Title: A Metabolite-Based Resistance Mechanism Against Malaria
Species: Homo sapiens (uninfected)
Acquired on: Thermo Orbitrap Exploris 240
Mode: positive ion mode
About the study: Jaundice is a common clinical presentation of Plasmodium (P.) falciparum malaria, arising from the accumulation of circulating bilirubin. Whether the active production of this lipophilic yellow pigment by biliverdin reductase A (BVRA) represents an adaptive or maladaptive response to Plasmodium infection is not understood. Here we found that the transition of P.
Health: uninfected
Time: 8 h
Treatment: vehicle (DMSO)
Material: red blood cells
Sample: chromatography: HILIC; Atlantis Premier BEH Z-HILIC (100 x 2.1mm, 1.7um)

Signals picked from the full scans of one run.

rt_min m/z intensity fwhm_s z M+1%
15.88 885.2295 2.3e5 10 - -
15.88 758.5506 2.2e5 19 - -
15.88 98.9548 2.1e5 18 - -
15.88 93.5007 1.9e5 55 - -
15.88 836.7757 1.5e5 12 - -
15.90 889.9976 5.2e5 6 - -
15.90 842.6659 5.2e5 21 - -
15.90 891.8812 4.3e5 23 - -
15.90 844.7742 3.7e5 25 - -
15.90 723.2398 3.6e5 19 - -
15.90 892.2925 3.4e5 19 - -
15.90 891.5274 3.4e5 20 - -
15.90 887.1139 3.3e5 9 - -
15.90 802.5757 3.0e5 6 - -
15.90 888.6447 2.6e5 11 - -
15.90 849.9403 2.0e5 7 2 147
15.91 721.4784 4.9e5 12 - -
15.91 794.6833 4.6e5 20 - -
15.91 839.4986 4.0e5 8 - -
15.91 802.3132 3.3e5 52 - -
15.91 888.4102 3.2e5 18 - -
15.91 813.1095 2.9e5 8 - -
15.91 796.6319 2.7e5 9 - -
15.91 758.4506 2.6e5 9 - -
15.91 802.0486 2.6e5 8 - -
15.91 795.2617 2.5e5 22 - -
15.91 850.6705 2.5e5 13 - -
15.91 793.1023 2.2e5 7 - -
15.91 838.3863 1.5e5 9 - -
15.93 893.1166 4.8e5 19 - -
15.93 794.7884 4.6e5 17 - -
15.93 802.2601 4.2e5 10 - -
15.93 843.9999 4.0e5 38 - -
15.93 840.1104 4.0e5 4 - -
15.93 892.8790 4.0e5 27 - -
15.93 887.1735 3.4e5 21 - -
15.93 885.5213 3.3e5 28 3 97
15.93 858.3376 3.2e5 16 - -
15.93 893.7593 3.2e5 19 - -
15.93 760.1490 3.0e5 15 - -
15.93 837.2771 2.4e5 6 - -
15.93 893.7015 2.3e5 26 - -
15.93 886.3498 2.2e5 19 - -
15.93 885.4082 1.8e5 6 - -
15.93 199.1801 1.3e5 10 - -
15.94 893.8775 5.2e5 9 - -
15.94 846.9409 4.7e5 22 - -
15.94 858.2818 4.2e5 20 - -
15.94 805.6347 4.2e5 6 - -
15.94 894.1720 4.1e5 29 - -
15.94 888.2904 3.9e5 9 - -
15.94 758.3008 3.5e5 8 - -
15.94 723.2877 3.3e5 35 - -
15.94 857.6690 3.1e5 34 - -
15.94 795.5262 2.9e5 6 - -
15.94 896.8788 2.3e5 9 - -
15.94 896.4075 2.0e5 9 - -
15.96 755.0996 2.4e5 7 - -
15.96 754.8987 2.4e5 10 - -
15.96 758.3503 2.1e5 13 - -
15.96 885.5781 1.9e5 7 - -
15.96 795.3678 1.8e5 9 - -
15.96 714.8921 1.5e5 8 - -
15.97 797.9467 5.6e5 7 - -
15.97 846.8856 4.1e5 21 - -
15.97 723.3835 3.6e5 9 - -
15.97 896.5254 3.5e5 11 - -
15.97 794.6300 3.5e5 40 - -
15.97 838.6099 3.2e5 19 - -
15.97 838.4421 3.2e5 6 - -
15.97 813.2151 2.8e5 11 - -
15.99 802.5239 3.1e5 12 - -
15.99 844.8297 2.6e5 26 - -
15.99 896.8200 2.6e5 27 - -
15.99 848.9395 2.4e5 9 - -
15.99 886.5849 1.9e5 6 - -
15.99 688.4565 1.9e5 9 - -
16.00 838.1638 5.4e5 6 - -
16.00 858.2263 2.9e5 23 - -
16.00 839.6638 2.9e5 13 - -
16.00 757.7512 2.8e5 8 - -
16.00 847.2191 2.7e5 8 - -
16.00 893.5865 2.7e5 40 - -
16.00 758.5006 1.5e5 12 - -
16.02 850.2801 4.8e5 8 - -
16.03 896.6428 3.7e5 7 - -
16.03 840.7790 2.3e5 5 - -
16.03 837.6082 1.7e5 9 - -
16.03 759.8472 1.5e5 9 - -
16.03 72.0806 1.5e5 41 - -
16.05 757.0012 4.6e5 33 - -
16.05 723.4309 4.5e5 18 - -
16.05 795.4721 4.2e5 14 - -
16.05 802.4710 3.1e5 22 - -
16.05 802.1545 3.1e5 10 - -
16.05 758.0507 2.8e5 12 - -
16.05 858.3928 2.6e5 10 - -
16.05 837.0527 2.2e5 11 - -
16.05 801.3126 1.6e5 7 - -
16.07 805.7409 3.3e5 24 - -
16.07 887.9371 3.0e5 16 - -
16.07 796.5797 2.5e5 7 - -
16.07 843.1660 2.4e5 5 - -
16.07 885.4646 1.9e5 8 - -
16.07 846.1080 1.8e5 20 - -
16.07 151.0962 1.1e5 10 - -
16.08 840.7207 4.0e5 11 - -
16.08 846.6624 3.7e5 36 - -
16.08 802.3660 2.9e5 9 - -
16.08 894.2892 2.6e5 10 - -
16.08 857.1675 2.2e5 13 - -
16.08 793.3658 2.1e5 16 - -
16.08 847.4388 1.9e5 13 - -
16.08 846.1649 1.8e5 6 - -
16.08 755.1984 1.7e5 15 - -
16.10 896.3475 3.1e5 16 - -
16.10 794.4188 2.6e5 14 - -
16.10 794.2081 2.5e5 9 - -
16.10 837.3313 1.9e5 12 - -
16.10 836.1073 1.2e5 7 - -
16.11 850.3364 4.1e5 10 - -
16.11 800.3140 3.0e5 13 - -
16.11 843.0531 2.9e5 6 - -
16.11 756.2995 2.8e5 7 - -
16.11 845.7716 2.6e5 7 - -
16.11 888.8216 2.3e5 9 - -
16.11 779.4264 2.2e5 46 - -
16.11 837.8869 2.0e5 6 - -
16.11 756.9517 1.8e5 12 - -
16.11 888.5274 1.8e5 12 - -
16.11 837.4992 1.7e5 5 3 102
16.11 848.1043 1.4e5 12 - -
16.13 840.8893 4.0e5 9 - -
16.13 896.4073 3.5e5 4 - -
16.13 798.9457 2.8e5 7 - -
16.13 759.7521 2.6e5 15 2 91
16.13 837.1080 1.7e5 9 3 119
16.14 885.6321 3.7e5 8 - -
16.14 896.7604 3.2e5 35 - -
16.14 840.1102 3.0e5 19 - -
16.14 757.7510 2.8e5 6 - -
16.14 723.4789 2.7e5 13 - -
16.14 794.3153 2.7e5 20 - -
16.14 800.3673 2.5e5 21 - -
16.14 798.5793 2.4e5 13 - -
16.14 889.4110 2.4e5 15 - -
16.14 760.1981 2.1e5 17 - -
16.14 759.0993 1.9e5 6 - -
16.16 758.3008 2.6e5 19 - -
16.16 850.1127 2.6e5 17 - -
16.16 760.0473 2.5e5 35 - -
16.16 688.6382 2.4e5 7 - -
16.16 779.7910 2.0e5 15 - -
16.17 799.8385 5.1e5 12 - -
16.17 893.3526 4.7e5 7 - -
16.17 805.6884 3.6e5 7 - -
16.17 798.8931 3.3e5 12 - -
16.17 796.5260 2.8e5 30 - -
16.17 795.3157 2.8e5 9 - -
16.17 894.4071 2.7e5 15 - -
16.17 813.1100 2.1e5 16 - -
16.17 795.6312 2.0e5 7 - -
16.17 757.9003 1.8e5 5 - -
16.17 758.5508 1.6e5 6 - -
16.19 802.4185 3.3e5 5 - -
16.19 723.0966 2.6e5 13 - -
16.19 813.2676 2.5e5 6 - -
16.19 88.5621 2.3e5 67 - -
16.19 813.0569 2.2e5 16 - -
16.19 838.4991 2.1e5 14 - -
16.19 793.4174 2.1e5 9 - -
16.19 758.1510 2.0e5 29 - -
16.19 759.8967 2.0e5 10 - -
16.19 846.4961 1.5e5 7 - -
16.19 74.0599 1.2e5 5 - -
16.20 794.9459 4.3e5 5 - -
16.20 888.4097 3.5e5 18 - -
16.20 857.2679 3.3e5 55 - -
16.20 805.7930 3.2e5 10 - -
16.20 839.8325 3.1e5 23 1 70
16.20 839.9434 2.9e5 21 - -
16.20 795.5256 2.8e5 24 - -
16.20 798.6313 2.5e5 24 - -
16.20 890.2933 2.3e5 23 - -
16.20 839.2763 2.0e5 5 - -
16.20 840.0549 1.9e5 7 - -
16.22 800.2076 3.7e5 18 - -
16.22 840.7764 2.6e5 8 - -
16.22 892.7021 2.2e5 16 - -
16.22 838.3869 2.2e5 8 - -
16.22 801.9972 2.2e5 5 - -
16.22 758.0003 1.7e5 6 - -
16.23 799.0521 4.0e5 14 - -
16.23 838.6084 3.1e5 12 - -
16.23 799.7348 2.7e5 35 - -
16.23 779.6998 2.6e5 12 - -
16.23 794.1562 2.4e5 30 - -
16.23 805.8456 2.3e5 18 - -
16.23 847.1083 2.2e5 8 - -
16.23 795.5783 2.2e5 11 - -
16.23 845.8284 1.9e5 8 - -
16.23 837.2770 1.6e5 5 - -
16.23 836.7188 1.3e5 9 - -
16.23 804.6832 1.3e5 7 - -
16.25 893.9360 3.6e5 6 - -
16.25 842.9433 3.4e5 15 - -
16.25 839.3318 3.3e5 11 - -
16.25 721.0489 2.8e5 23 - -
16.25 64.0156 2.6e5 174 - -
16.25 887.4074 2.2e5 18 - -
16.25 893.5857 2.0e5 7 - -
16.25 837.7203 1.7e5 15 - -
16.25 802.0480 1.7e5 7 - -
16.26 800.0494 5.3e5 6 - -
16.26 887.4676 3.6e5 6 - -
16.26 721.5738 2.9e5 15 - -
16.26 892.2913 2.4e5 11 - -
16.26 795.6840 1.9e5 6 - -
16.28 756.4006 3.0e5 40 - -
16.28 759.1013 2.6e5 18 - -
16.28 837.4404 2.4e5 14 - -
16.28 885.4668 1.9e5 9 1 87
16.28 801.2066 1.9e5 8 - -
16.28 843.1101 1.7e5 10 - -
16.28 755.0486 1.6e5 8 - -
16.28 850.0576 1.6e5 13 2 118
16.28 849.9401 1.4e5 6 - -
16.28 889.1150 1.4e5 10 - -
16.28 759.8459 1.4e5 6 2 136
16.30 797.7892 5.1e5 11 - -
16.30 795.9997 3.6e5 10 - -
16.30 845.9403 2.7e5 16 - -
16.30 847.9403 1.9e5 14 - -
16.30 793.1042 1.9e5 9 - -
16.30 757.7512 1.8e5 6 - -
16.30 845.4973 1.6e5 17 - -
16.31 756.5493 3.2e5 8 - -
16.31 837.8849 2.8e5 15 - -
16.31 858.3935 2.6e5 6 - -
16.31 723.4309 2.5e5 21 - -
16.31 762.2967 2.1e5 10 - -
16.31 779.8825 1.8e5 8 - -
16.31 796.5792 1.8e5 6 - -
16.31 714.6419 1.5e5 10 - -
16.31 843.0547 1.4e5 8 - -
16.33 760.2481 2.3e5 10 - -
16.33 758.1010 2.2e5 16 - -
16.34 799.9443 3.8e5 9 - -
16.34 688.5474 3.4e5 20 - -
16.34 760.1477 3.0e5 18 - -
16.34 758.0506 2.5e5 12 - -
16.34 836.4411 2.4e5 4 - -
16.34 850.6135 2.0e5 17 - -
16.34 836.3308 2.0e5 10 - -
16.34 74.0599 1.0e5 7 - -
16.36 723.1921 4.5e5 18 - -
16.36 797.6849 4.1e5 11 1 76
16.36 688.5930 3.1e5 7 - -
16.36 755.1994 2.4e5 7 - -
16.36 846.5525 2.4e5 30 - -
16.36 793.1568 2.2e5 12 - -
16.36 890.2376 2.0e5 14 - -
16.36 889.0578 1.8e5 6 - -
16.36 847.1644 1.7e5 6 - -
16.36 762.0977 1.6e5 7 - -
16.36 793.4738 1.5e5 7 - -
16.36 887.7047 1.3e5 7 - -
16.37 844.3290 5.4e5 39 - -
16.37 759.9968 3.5e5 20 - -
16.37 795.6311 2.9e5 19 - -
16.37 887.3485 2.6e5 12 - -
16.37 688.4106 2.4e5 8 - -
16.37 755.0988 2.3e5 14 - -
16.37 760.2981 2.1e5 9 - -
16.37 857.7690 2.1e5 18 - -
16.37 802.1024 2.1e5 8 - -
16.37 758.7010 2.0e5 10 - -
16.37 813.1614 1.9e5 15 - -
16.37 840.0536 1.8e5 18 - -
16.37 837.8296 1.8e5 11 2 131
16.37 887.8209 1.6e5 15 - -
16.39 844.2179 4.2e5 20 - -
16.39 795.4203 3.4e5 25 - -
16.39 893.6428 3.2e5 12 - -
16.39 896.4059 2.7e5 10 - -
16.39 846.6078 2.6e5 10 3 170
16.39 802.1543 2.3e5 8 - -
16.39 888.8203 2.2e5 12 - -
16.39 886.3495 1.7e5 15 - -
16.39 756.7503 1.6e5 7 - -
16.40 759.2508 4.8e5 25 - -
16.40 796.7370 4.5e5 9 - -
16.40 893.9949 4.5e5 20 - -
16.40 844.6068 4.4e5 9 - -
16.40 758.5502 3.4e5 11 - -
16.40 794.2090 3.0e5 11 - -
16.40 840.8329 2.6e5 7 - -
16.40 850.1093 2.4e5 5 - -
16.40 757.9003 1.9e5 17 - -
16.40 765.4031 1.9e5 24 - -
16.40 896.2902 1.7e5 19 - -
16.40 194.1172 1.2e5 36 - -
16.42 850.2246 4.0e5 27 - -
16.42 889.4687 3.0e5 29 - -
16.42 885.5778 2.9e5 19 - -
16.42 793.8411 2.8e5 15 - -
16.42 837.1627 2.7e5 20 - -
16.42 849.2741 2.5e5 6 - -
16.42 758.2510 1.7e5 15 - -
16.42 760.4982 1.5e5 8 - -
16.44 796.1050 4.5e5 18 - -
16.44 797.6319 4.1e5 6 - -
16.44 848.1609 2.5e5 10 - -
16.44 892.5265 2.5e5 8 - -
16.44 795.7384 2.0e5 6 - -
16.44 755.6996 1.8e5 8 - -
16.44 858.1148 1.4e5 12 - -
16.45 893.1160 4.8e5 7 - -
16.45 795.4730 3.1e5 8 - -
16.45 795.1053 2.5e5 12 - -
16.45 837.7752 2.3e5 13 - -
16.45 795.9471 2.3e5 26 - -
16.45 839.9979 2.2e5 7 - -
16.45 847.1083 2.1e5 12 - -
16.45 888.9988 2.0e5 7 - -
16.47 757.6508 4.8e5 11 - -
16.47 837.9420 4.5e5 8 3 95
16.47 842.0551 3.5e5 25 - -
16.47 845.0541 3.4e5 10 - -
16.47 858.2258 3.1e5 16 - -
16.47 839.7763 2.6e5 14 - -
16.47 759.7513 2.5e5 6 - -
16.47 845.4391 1.8e5 8 - -
16.47 845.8293 1.6e5 13 - -
16.48 798.9987 4.7e5 18 - -
16.48 844.1619 3.9e5 14 3 122
16.48 850.1128 2.8e5 6 - -
16.48 723.4787 2.5e5 14 - -
16.48 894.2888 2.4e5 11 - -
16.50 794.8935 4.8e5 7 - -
16.50 800.2601 3.9e5 22 - -
16.50 756.9498 3.5e5 12 - -
16.50 837.2201 2.9e5 5 - -
16.50 813.2150 2.9e5 7 - -
16.50 802.2061 2.8e5 10 - -
16.50 886.5238 2.7e5 5 - -
16.50 838.3318 2.4e5 6 3 146
16.50 885.3495 2.4e5 13 - -
16.50 802.5241 2.3e5 13 - -
16.50 803.3126 1.7e5 14 - -
16.50 98.9679 1.3e5 6 - -
16.51 840.7220 3.9e5 11 - -
16.51 794.7356 3.7e5 78 - -
16.51 794.5251 3.0e5 26 - -
16.51 891.3521 3.0e5 18 - -
16.51 887.5263 2.7e5 20 - -
16.51 888.8807 2.3e5 10 - -
16.51 887.2907 2.3e5 16 - -
16.51 755.0005 1.8e5 7 - -
16.51 858.4502 1.7e5 26 - -
16.51 892.7627 1.6e5 7 - -
16.53 843.3864 4.7e5 12 - -
16.53 802.3655 4.7e5 6 1 50
16.53 841.8900 4.6e5 8 - -
16.53 842.9982 2.3e5 9 - -
16.53 813.0567 2.2e5 10 - -
16.53 779.6092 2.2e5 9 - -
16.53 895.2294 2.1e5 9 - -
16.53 794.2596 2.0e5 8 - -
16.53 759.8507 1.9e5 8 - -
16.53 887.5832 1.9e5 11 - -
16.53 801.1015 1.6e5 6 - -
16.53 60.0442 1.1e5 8 - -
16.54 793.9976 3.8e5 40 - -
16.54 721.5259 3.5e5 9 - -
16.54 805.5274 2.8e5 6 - -
16.54 837.8868 2.8e5 9 3 140
16.54 779.7003 2.6e5 13 - -
16.54 722.4290 1.9e5 8 - -
16.54 800.7357 1.8e5 9 - -
16.54 758.8014 1.6e5 8 - -
16.54 796.6322 1.4e5 7 - -
16.56 805.7931 4.7e5 7 - -
16.56 844.7743 4.0e5 12 - -
16.56 838.4423 3.8e5 17 - -
16.56 888.9390 3.8e5 7 - -
16.56 844.6636 3.7e5 23 - -
16.56 846.6618 3.5e5 14 - -
16.56 796.6841 3.4e5 44 - -
16.56 847.9412 3.2e5 10 - -
16.56 894.4087 3.1e5 19 - -
16.56 756.7003 2.7e5 14 - -
16.56 858.3377 2.6e5 23 - -
16.56 795.0512 2.2e5 28 - -
16.56 796.5792 2.1e5 12 - -
16.56 88.5504 1.7e5 7 - -
16.56 98.9744 1.4e5 13 - -
16.56 74.0599 1.3e5 6 - -
16.57 794.9992 3.2e5 28 - -
16.57 858.2821 2.9e5 26 - -
